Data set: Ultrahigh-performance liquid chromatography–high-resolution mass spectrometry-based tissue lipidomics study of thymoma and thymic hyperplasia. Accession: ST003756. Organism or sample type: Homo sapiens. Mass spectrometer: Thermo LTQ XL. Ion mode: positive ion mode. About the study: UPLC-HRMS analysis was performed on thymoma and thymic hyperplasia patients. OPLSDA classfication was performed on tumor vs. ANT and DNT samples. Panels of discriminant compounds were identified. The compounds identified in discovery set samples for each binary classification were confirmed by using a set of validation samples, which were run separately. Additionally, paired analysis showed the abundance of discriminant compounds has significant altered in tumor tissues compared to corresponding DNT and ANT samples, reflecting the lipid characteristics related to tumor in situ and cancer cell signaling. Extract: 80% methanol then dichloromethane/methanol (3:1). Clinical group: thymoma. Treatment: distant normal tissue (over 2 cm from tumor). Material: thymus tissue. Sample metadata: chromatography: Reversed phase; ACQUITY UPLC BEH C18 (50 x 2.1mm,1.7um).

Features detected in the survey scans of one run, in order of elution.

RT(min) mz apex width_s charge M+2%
0.11 144.982 5.4e3 15 - -
0.28 115.122 3.9e4 19 - -
0.32 117.138 7.2e4 20 - -
0.34 123.055 5.8e4 20 - -
0.34 116.143 4.0e4 15 1 -
0.36 104.070 3.7e4 23 - -
0.39 356.351 5.2e3 18 - -
0.39 388.392 4.8e3 14 - -
0.41 358.367 4.5e4 18 - -
0.41 530.346 2.6e4 14 - -
0.43 384.346 4.7e4 15 1 -
0.43 374.361 7.7e3 26 - -
0.43 402.392 5.3e3 21 1 -
0.47 738.446 7.5e4 5 2 -
0.47 542.334 4.3e4 4 3 -
0.47 760.458 4.1e4 5 - -
0.47 512.983 3.2e4 5 3 -
0.47 557.009 2.1e4 8 3 -
0.47 782.469 1.6e4 9 - -
0.49 540.328 4.8e4 7 - -
0.49 527.659 3.8e4 4 - -
0.49 518.315 2.0e4 10 - -
0.49 496.301 1.3e4 7 - -
0.50 696.434 2.7e4 9 - -
0.50 628.893 2.7e4 6 - -
0.50 443.270 2.4e4 6 - -
0.50 584.866 1.9e4 5 - -
0.50 736.428 1.5e4 4 - -
0.50 423.273 1.5e4 4 - -
0.50 504.335 1.4e4 9 - -
0.52 694.933 4.0e4 5 - -
0.52 399.245 3.8e4 5 - -
0.52 652.418 3.6e4 5 - -
0.52 651.397 3.0e4 7 - -
0.52 106.086 2.8e4 5 - -
0.52 379.248 2.6e4 7 - -
0.52 716.445 2.4e4 6 - -
0.52 195.117 2.1e4 9 - -
0.52 696.444 1.5e4 8 - -
0.52 474.289 1.3e4 4 - -
0.52 198.634 1.1e4 5 - -
0.52 528.327 1.0e4 7 - -
0.52 560.324 9.6e3 6 - -
0.53 196.746 7.1e4 5 - -
0.53 525.285 7.0e4 4 - -
0.53 371.227 6.7e4 5 - -
0.53 652.408 6.7e4 5 1 -
0.53 196.154 5.4e4 6 - -
0.53 273.493 5.1e4 11 - -
0.53 132.076 4.8e4 4 - -
0.53 198.639 4.4e4 5 - -
0.53 317.241 3.5e4 4 - -
0.53 695.424 3.4e4 8 - -
0.53 394.218 3.3e4 5 - -
0.53 268.181 3.3e4 5 - -
0.53 569.310 3.2e4 4 - -
0.53 389.266 3.2e4 5 - -
0.53 648.377 2.8e4 7 - -
0.53 794.553 2.6e4 15 - -
0.53 692.402 2.6e4 5 - -
0.53 241.184 2.5e4 8 3 -
0.53 108.071 2.4e4 6 - -
0.53 401.260 2.1e4 6 - -
0.53 421.258 1.9e4 8 2 -
0.53 377.232 1.9e4 5 - -
0.53 563.345 1.8e4 7 - -
0.53 258.110 1.4e4 7 - -
0.53 315.447 1.4e4 8 - -
0.53 780.455 1.4e4 5 - -
0.53 182.104 1.2e4 4 - -
0.53 601.368 1.2e4 7 - -
0.53 190.828 1.1e4 4 - -
0.53 804.483 1.1e4 6 - -
0.55 198.644 3.7e4 13 - -
0.55 673.409 2.9e4 8 - -
0.55 371.221 2.8e4 6 - -
0.55 429.360 2.8e4 4 - -
0.55 415.251 2.6e4 5 - -
0.55 794.567 2.4e4 16 - -
0.55 199.990 2.4e4 6 - -
0.55 139.050 2.2e4 5 - -
0.55 966.055 2.1e4 5 - -
0.55 618.277 2.0e4 5 - -
0.55 172.133 1.4e4 19 - -
0.55 198.636 1.2e4 12 - -
0.55 1142.253 1.1e4 14 - -
0.55 736.440 1.0e4 6 - -
0.56 541.259 5.9e4 7 - -
0.56 196.748 5.8e4 11 - -
0.56 300.184 5.4e4 5 - -
0.56 283.741 5.4e4 12 - -
0.56 283.169 5.0e4 5 1 -
0.56 262.238 4.9e4 4 - -
0.56 460.307 4.6e4 16 1 -
0.56 189.052 4.1e4 6 - -
0.56 344.204 4.0e4 5 - -
0.56 344.258 3.9e4 6 - -
0.56 300.180 3.5e4 4 - -
0.56 388.222 3.1e4 4 - -
0.56 300.226 2.8e4 6 - -
